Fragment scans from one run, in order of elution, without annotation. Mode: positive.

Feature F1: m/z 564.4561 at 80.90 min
564.4524: 100 | 409.2725: 57 | 410.2813: 18 | 392.2731: 2 | 338.3381: 1 | 128.0230: 1 | 109.0524: 1

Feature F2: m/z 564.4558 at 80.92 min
564.4526: 100 | 409.2726: 60 | 410.2804: 20 | 268.1091: 2 | 168.0353: 1 | 418.1431: 1

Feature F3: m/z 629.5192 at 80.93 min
234.2218: 100 | 175.0867: 39 | 612.4513: 5 | 377.2231: 4 | 94.0662: 3 | 59.0502: 3

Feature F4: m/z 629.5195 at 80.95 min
234.2218: 100 | 175.0869: 44 | 612.4526: 8 | 59.0504: 5 | 377.2239: 5 | 94.0661: 2 | 394.2483: 2

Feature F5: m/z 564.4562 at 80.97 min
564.4526: 100 | 409.2725: 63 | 410.2803: 19 | 392.2715: 2 | 268.1084: 1 | 391.7174: 1

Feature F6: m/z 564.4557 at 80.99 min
564.4525: 100 | 409.2729: 59 | 410.2814: 16 | 268.1102: 1 | 394.2491: 1

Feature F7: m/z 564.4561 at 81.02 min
564.4527: 100 | 409.2728: 58 | 410.2802: 15 | 268.1104: 2 | 274.0486: 1 | 480.0783: 1 | 366.8511: 1

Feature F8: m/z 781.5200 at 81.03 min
781.5166: 100 | 749.4901: 53 | 564.3337: 10 | 532.3076: 8 | 766.4889: 4 | 562.3141: 3 | 619.4401: 3 | 709.4214: 2 | 723.4367: 2

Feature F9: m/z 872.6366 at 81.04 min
171.1381: 100 | 227.2005: 97 | 872.6479: 11 | 653.4449: 9 | 89.0609: 5

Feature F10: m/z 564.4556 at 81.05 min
564.4532: 100 | 409.2723: 66 | 410.2802: 20 | 515.3270: 2 | 547.3668: 1

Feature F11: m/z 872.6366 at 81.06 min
227.2008: 100 | 171.1382: 88 | 653.4427: 11 | 872.6400: 8 | 136.0286: 2

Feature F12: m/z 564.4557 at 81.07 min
564.4525: 100 | 409.2731: 66 | 410.2800: 20 | 128.1182: 2 | 392.2714: 2 | 85.0770: 2 | 224.9055: 1

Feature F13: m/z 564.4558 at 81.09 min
564.4525: 100 | 409.2722: 57 | 410.2809: 15 | 128.1189: 8 | 85.0770: 3 | 268.1093: 2 | 449.5457: 2 | 392.2705: 2 | 325.6600: 2 | 220.1429: 2 | 285.9197: 1 | 280.1318: 1 | 217.1049: 1

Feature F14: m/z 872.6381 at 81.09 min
227.2005: 100 | 171.1381: 96 | 872.6387: 25 | 749.9210: 7 | 283.1806: 6 | 404.9677: 6 | 95.9895: 6 | 88.9157: 6 | 104.0061: 6 | 61.8928: 5 | 71.0195: 5

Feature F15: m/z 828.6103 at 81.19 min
171.1379: 100 | 227.2006: 95 | 484.8844: 8 | 240.9747: 6

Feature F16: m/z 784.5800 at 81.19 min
171.1381: 100 | 227.2007: 92 | 752.5090: 70 | 199.1695: 30 | 563.3248: 3 | 57.0710: 3 | 622.4531: 3 | 737.4758: 2 | 769.5099: 2 | 751.5121: 2

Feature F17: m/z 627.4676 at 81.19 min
595.4368: 100 | 627.4620: 29 | 528.3940: 23 | 519.3942: 16 | 440.2572: 11 | 503.4007: 6 | 406.2475: 6 | 578.4088: 5 | 596.4432: 5

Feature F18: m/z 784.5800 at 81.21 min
227.2007: 100 | 171.1381: 95 | 752.5072: 42 | 199.1693: 9 | 57.0710: 4

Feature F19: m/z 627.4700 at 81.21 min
595.4370: 100 | 528.3959: 23 | 627.4615: 16 | 519.3965: 14 | 440.2582: 9 | 503.4048: 6 | 578.4056: 6 | 406.2447: 6 | 596.4424: 4 | 380.2689: 3 | 232.2066: 3

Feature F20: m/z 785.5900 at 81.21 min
171.1382: 100 | 227.2008: 92 | 228.2042: 47 | 753.5101: 31 | 172.1414: 30 | 57.0710: 4 | 199.1690: 3 | 392.2719: 2 | 421.1485: 2 | 709.6879: 2 | 344.1929: 2 | 439.5016: 2 | 160.0448: 2

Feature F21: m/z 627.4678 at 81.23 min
595.4372: 100 | 528.3956: 29 | 519.3952: 13 | 440.2580: 9 | 627.4635: 9 | 503.4017: 6 | 596.4442: 6 | 406.2470: 5 | 578.4100: 4 | 380.2705: 3 | 533.4092: 2

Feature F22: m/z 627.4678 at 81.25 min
595.4373: 100 | 528.3955: 24 | 519.3956: 14 | 440.2581: 8 | 627.4645: 7 | 596.4472: 6 | 503.4008: 6 | 406.2454: 5 | 578.4097: 5 | 380.2693: 4 | 374.2244: 2

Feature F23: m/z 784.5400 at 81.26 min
784.5339: 100 | 227.2008: 96 | 171.1382: 91 | 752.5076: 61 | 769.5132: 4

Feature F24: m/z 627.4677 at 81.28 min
595.4370: 100 | 528.3952: 24 | 519.3954: 15 | 627.4623: 11 | 440.2578: 8 | 578.4108: 7 | 596.4454: 6 | 406.2450: 5 | 503.4027: 5 | 380.2708: 3

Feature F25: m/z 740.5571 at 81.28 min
171.1381: 100 | 227.2006: 98 | 199.1697: 26 | 57.0710: 2

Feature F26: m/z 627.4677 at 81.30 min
595.4370: 100 | 528.3964: 25 | 519.3937: 13 | 627.4635: 13 | 440.2582: 10 | 578.4121: 8 | 596.4458: 4 | 406.2474: 4 | 380.2701: 4 | 503.4009: 2

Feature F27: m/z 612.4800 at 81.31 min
612.4715: 100 | 392.2685: 26 | 391.7634: 25 | 391.2605: 15 | 391.8116: 1 | 390.2506: 1 | 392.7701: 1 | 538.6199: 1 | 357.3339: 1 | 147.1867: 1 | 147.9340: 1 | 212.8206: 1 | 64.0598: 1

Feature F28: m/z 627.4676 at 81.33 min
595.4367: 100 | 627.4623: 37 | 528.3942: 25 | 519.3947: 18 | 440.2573: 7 | 595.3473: 7 | 503.4031: 6 | 406.2450: 5 | 596.4489: 4 | 506.5423: 4 | 578.4087: 4 | 576.1178: 4 | 612.0045: 4 | 391.2606: 4 | 225.1676: 3

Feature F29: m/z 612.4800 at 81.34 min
612.4717: 100 | 392.2681: 20 | 391.7627: 19 | 391.2623: 12 | 392.7691: 3 | 322.1929: 1 | 584.3620: 1 | 296.0177: 1 | 485.3350: 1 | 530.7405: 1 | 382.7323: 1 | 72.9811: 1

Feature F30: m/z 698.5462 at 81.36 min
311.2944: 100 | 89.0605: 12 | 133.0862: 6 | 59.0502: 3

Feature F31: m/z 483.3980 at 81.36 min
483.3953: 100 | 465.3853: 11 | 248.2015: 11 | 236.2011: 3 | 466.3714: 3 | 107.0119: 2 | 277.7635: 2 | 61.9382: 2

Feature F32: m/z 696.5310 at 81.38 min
227.2006: 100 | 171.1381: 90 | 199.1695: 23 | 57.0711: 2

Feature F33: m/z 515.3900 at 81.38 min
224.2008: 100 | 515.3842: 37 | 498.3591: 8 | 266.2108: 7 | 248.1997: 5 | 499.8529: 3 | 347.2304: 3 | 292.1906: 3 | 487.3963: 2 | 228.2201: 2 | 143.0343: 2 | 445.0973: 2

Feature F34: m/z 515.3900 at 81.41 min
224.2011: 100 | 483.3990: 7 | 223.9600: 7 | 110.0346: 6 | 328.1941: 6

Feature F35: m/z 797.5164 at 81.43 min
797.5049: 100 | 765.4854: 40 | 59.0501: 11 | 782.4929: 10 | 204.8964: 9 | 573.2333: 8 | 134.9897: 7 | 119.8432: 5 | 87.9617: 5

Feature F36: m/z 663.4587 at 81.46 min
495.2660: 100 | 551.3293: 33 | 439.2023: 31 | 383.1434: 4 | 607.3902: 4 | 57.0711: 3 | 93.0422: 3 | 609.9565: 2 | 246.1479: 2 | 299.9481: 2

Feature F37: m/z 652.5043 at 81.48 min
227.2006: 100 | 171.1381: 98 | 199.1693: 19 | 57.0710: 2

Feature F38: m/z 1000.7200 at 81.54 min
1000.7153: 100 | 968.6893: 27 | 838.6301: 12 | 393.1289: 4 | 783.5242: 4 | 466.2979: 3 | 339.1205: 3

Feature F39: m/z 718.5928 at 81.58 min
629.5763: 100 | 455.4004: 64 | 674.5973: 11 | 631.5930: 9 | 315.2433: 9 | 412.3938: 9 | 577.5189: 7 | 272.2365: 3 | 657.5701: 3 | 109.9737: 3 | 95.0862: 2 | 361.0063: 2 | 231.7890: 2 | 410.2515: 2 | 270.0068: 2

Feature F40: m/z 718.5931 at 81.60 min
629.5765: 100 | 455.4005: 70 | 674.5982: 14 | 631.5908: 12 | 315.2442: 9 | 577.5183: 7 | 629.6802: 3 | 412.3947: 3 | 416.7391: 3 | 657.5739: 2 | 272.2370: 2 | 336.2638: 2 | 97.1016: 2 | 363.9227: 2 | 320.0518: 2

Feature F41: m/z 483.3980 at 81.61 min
483.3981: 100 | 371.1773: 13 | 427.2402: 11 | 248.2008: 9 | 465.3843: 7 | 57.0712: 5 | 466.3763: 4 | 236.2020: 2 | 447.3503: 2 | 438.3785: 2 | 343.2405: 1 | 131.0953: 1 | 226.0499: 1 | 226.0738: 1 | 60.9483: 1

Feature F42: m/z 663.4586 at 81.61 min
495.2664: 100 | 439.2030: 36 | 551.3295: 32 | 383.1395: 6 | 57.0711: 4 | 59.0502: 4 | 541.3904: 3 | 375.8663: 3 | 320.3879: 3 | 61.0471: 3 | 105.0942: 3 | 62.0398: 2

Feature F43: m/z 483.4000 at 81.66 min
483.3959: 100 | 371.1775: 62 | 427.2406: 46 | 57.0710: 18 | 465.3844: 11 | 248.2012: 11 | 315.1144: 6 | 371.2207: 3 | 236.2011: 3 | 258.9591: 2 | 214.7521: 2 | 467.7018: 2 | 185.1569: 2 | 229.2247: 2

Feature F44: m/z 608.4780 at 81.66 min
227.2006: 100 | 171.1379: 100 | 126.1030: 35 | 313.1520: 7 | 251.2913: 7

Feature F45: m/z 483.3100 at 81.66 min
371.1772: 100 | 427.2404: 79 | 57.0710: 25 | 483.3042: 20 | 248.2019: 19 | 315.1150: 12 | 236.2019: 5 | 465.3842: 5 | 342.3673: 3 | 112.1505: 3 | 364.8463: 3

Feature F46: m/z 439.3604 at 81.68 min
439.3577: 100 | 421.3467: 37 | 95.0862: 18 | 327.2676: 9 | 283.2062: 2 | 403.3361: 2 | 78.1010: 1 | 381.3161: 1 | 121.1011: 1 | 351.3062: 1 | 125.1327: 1 | 145.1023: 1 | 109.1016: 1 | 102.0568: 1 | 98.0414: 1 | 159.1179: 1

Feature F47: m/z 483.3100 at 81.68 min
371.1770: 100 | 427.2404: 90 | 483.3034: 33 | 57.0711: 27 | 248.2011: 18 | 465.3821: 13 | 315.1146: 9

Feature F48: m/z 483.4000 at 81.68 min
483.3947: 100 | 371.1769: 65 | 427.2402: 55 | 57.0710: 16 | 248.2010: 14 | 465.3861: 10 | 315.1144: 9 | 236.2007: 3 | 466.3696: 2 | 59.0614: 2 | 314.1685: 2 | 281.7314: 1 | 66.0234: 1 | 121.8702: 1

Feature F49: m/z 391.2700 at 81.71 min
149.0235: 100 | 71.0865: 14 | 57.0710: 12 | 321.1833: 10 | 167.0341: 8 | 355.2159: 3

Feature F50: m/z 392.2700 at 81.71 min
392.2688: 100 | 149.0235: 17 | 150.0267: 9 | 322.1908: 5 | 321.6857: 3 | 71.0865: 3 | 57.0709: 2 | 335.1990: 2 | 314.1770: 2 | 321.1829: 2 | 167.0340: 1 | 315.1823: 1 | 342.2061: 1 | 376.2569: 1 | 283.1711: 1 | 328.6919: 1 | 168.0372: 1 | 72.0899: 1

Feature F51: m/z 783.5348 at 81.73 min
783.5305: 100 | 751.5042: 63 | 393.2972: 20 | 413.2680: 9 | 562.3177: 5 | 621.4525: 4 | 641.3610: 2 | 768.5067: 2 | 566.3505: 2 | 736.4877: 2 | 301.1427: 1 | 611.3458: 1

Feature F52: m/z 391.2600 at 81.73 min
149.0235: 100 | 391.2617: 56 | 71.0865: 14 | 57.0710: 12 | 167.0340: 8 | 321.1836: 4

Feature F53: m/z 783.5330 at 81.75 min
783.5309: 100 | 751.5052: 63 | 393.2972: 31 | 413.2656: 17 | 562.3198: 3 | 768.5062: 3 | 621.4478: 2 | 301.1408: 2 | 484.8382: 2 | 534.3201: 2

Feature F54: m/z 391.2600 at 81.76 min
149.0235: 100 | 391.2617: 35 | 71.0865: 14 | 57.0710: 12 | 167.0341: 7 | 321.1841: 3

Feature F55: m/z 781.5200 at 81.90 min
781.5164: 100 | 749.4918: 41 | 564.3333: 10 | 532.3112: 7 | 611.4628: 3 | 90.9816: 2 | 219.1559: 2 | 99.0113: 2 | 316.3148: 2 | 63.0376: 2

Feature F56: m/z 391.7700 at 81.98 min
149.0235: 100 | 321.1839: 33 | 321.6845: 18 | 57.0710: 13 | 71.0866: 12 | 334.1920: 8 | 341.1991: 7 | 314.1772: 7 | 355.7163: 7 | 328.1895: 6 | 375.2496: 6 | 347.2184: 6 | 314.6776: 6 | 347.7215: 5 | 383.7489: 4 | 355.2143: 4 | 167.0340: 3 | 348.2057: 3

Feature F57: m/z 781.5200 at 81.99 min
781.5155: 100 | 749.4912: 44 | 532.3096: 7 | 564.3318: 4 | 611.4716: 3 | 598.6141: 2 | 763.6313: 2 | 562.3174: 2 | 385.9926: 2 | 257.2928: 2 | 214.2323: 2

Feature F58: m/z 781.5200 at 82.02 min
781.5142: 100 | 749.4897: 57 | 532.3055: 9 | 564.3311: 7 | 611.4673: 4 | 81.0826: 2 | 763.6468: 2 | 83.8817: 2 | 101.0529: 2 | 165.1403: 2

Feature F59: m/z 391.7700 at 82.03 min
149.0235: 100 | 321.1828: 31 | 71.0865: 17 | 57.0710: 14 | 314.1757: 12 | 375.7511: 10 | 321.6858: 9 | 334.1922: 9 | 167.0338: 8 | 355.2163: 8 | 383.7505: 8 | 375.2459: 6 | 362.2233: 4 | 327.1842: 4 | 314.6780: 3 | 341.2000: 3 | 328.1895: 3 | 347.2163: 3

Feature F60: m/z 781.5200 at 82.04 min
781.5156: 100 | 749.4899: 48 | 564.3387: 7 | 619.4467: 3 | 601.5406: 2 | 766.4896: 2 | 763.6243: 2 | 532.3094: 2 | 611.4720: 2 | 75.9313: 2 | 170.9033: 2 | 146.9642: 2

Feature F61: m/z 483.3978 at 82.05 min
483.3952: 100 | 248.2008: 36 | 465.3838: 16 | 236.2015: 11 | 466.3658: 3 | 73.0116: 2

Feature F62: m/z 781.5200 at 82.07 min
781.5144: 100 | 749.4895: 47 | 564.3366: 8 | 532.3076: 4 | 611.4722: 3 | 392.2730: 2 | 354.0142: 2 | 89.9553: 2 | 213.1174: 2 | 454.2959: 2 | 63.0195: 2 | 68.9971: 1

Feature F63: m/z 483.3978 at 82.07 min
483.3951: 100 | 248.2010: 36 | 465.3845: 27 | 236.2010: 9 | 438.3716: 3 | 455.4003: 2 | 250.2146: 2 | 466.3645: 2 | 408.3114: 2 | 183.1048: 2 | 312.0676: 2 | 237.9197: 2 | 89.8713: 1 | 90.1166: 1 | 74.0323: 1

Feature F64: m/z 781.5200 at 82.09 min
781.5157: 100 | 749.4890: 55 | 564.3350: 9 | 532.3084: 6 | 619.4413: 3 | 709.4199: 2 | 543.8087: 2 | 359.2078: 2 | 131.1721: 2 | 506.5737: 2 | 94.0159: 2 | 85.0442: 2

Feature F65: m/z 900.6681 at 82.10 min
199.1694: 100 | 227.2004: 95 | 255.2309: 19 | 171.1383: 15 | 695.0040: 3 | 352.7696: 3 | 593.2277: 3 | 159.1479: 3 | 218.1006: 3 | 66.9599: 2

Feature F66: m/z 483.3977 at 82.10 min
483.3954: 100 | 465.3850: 33 | 248.2009: 30 | 236.2014: 8 | 466.3681: 6 | 438.3784: 3 | 455.3987: 3 | 408.3113: 2 | 169.2165: 2 | 292.3477: 2 | 96.0454: 2 | 269.1834: 2 | 93.8754: 1

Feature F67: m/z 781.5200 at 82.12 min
781.5146: 100 | 749.4927: 48 | 611.4614: 5 | 564.3302: 4 | 746.2043: 3 | 131.0516: 3 | 742.8272: 3 | 77.8947: 2

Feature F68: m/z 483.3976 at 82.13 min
483.3950: 100 | 248.2013: 31 | 465.3849: 23 | 236.2016: 7 | 455.3988: 6 | 466.3674: 3 | 438.3750: 3 | 260.1993: 2 | 406.4234: 2 | 194.9681: 2 | 89.1190: 2 | 81.9456: 1

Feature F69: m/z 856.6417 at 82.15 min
199.1694: 100 | 227.2007: 92 | 856.6405: 12 | 171.1386: 3 | 609.4499: 3

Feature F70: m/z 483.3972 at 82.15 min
483.3954: 100 | 248.2009: 34 | 465.3854: 16 | 236.2022: 6 | 455.4025: 3 | 343.2389: 3 | 466.3698: 2 | 399.2323: 2 | 438.3745: 2 | 430.4738: 2

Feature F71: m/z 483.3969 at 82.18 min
483.3948: 100 | 248.2009: 35 | 465.3842: 16 | 236.2009: 5 | 438.3724: 3 | 246.1857: 3 | 455.3963: 3 | 466.3686: 2 | 139.8753: 2 | 130.9754: 1 | 127.8725: 1 | 85.0068: 1

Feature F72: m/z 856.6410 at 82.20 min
199.1695: 100 | 227.2005: 82 | 255.2318: 29 | 171.1385: 26 | 856.6445: 17 | 609.4600: 12 | 519.8270: 3 | 190.2445: 3 | 542.8329: 3 | 187.2034: 3 | 476.7281: 3 | 539.5084: 3 | 99.9878: 3 | 171.2204: 3 | 79.9688: 3 | 61.9513: 2

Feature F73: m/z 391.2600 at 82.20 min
391.2615: 100 | 149.0234: 26 | 321.1837: 10 | 71.0865: 3 | 57.0709: 3 | 314.1755: 3 | 334.1916: 2 | 362.2225: 2 | 347.2167: 2 | 167.0342: 1 | 341.7016: 1 | 321.6851: 1 | 328.1905: 1 | 375.2487: 1 | 383.7500: 1 | 341.1990: 1 | 342.2057: 1 | 348.2079: 1

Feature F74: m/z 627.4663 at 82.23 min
627.4642: 100 | 610.4370: 14 | 612.4424: 11 | 438.3983: 8 | 406.2489: 7 | 61.8974: 2 | 54.0211: 2

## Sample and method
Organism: Streptomyces coelicolor
MS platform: Diones UltiMate 3000
Preparation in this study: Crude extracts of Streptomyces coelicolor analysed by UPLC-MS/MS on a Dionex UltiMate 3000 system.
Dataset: Streptomyces data August 2019
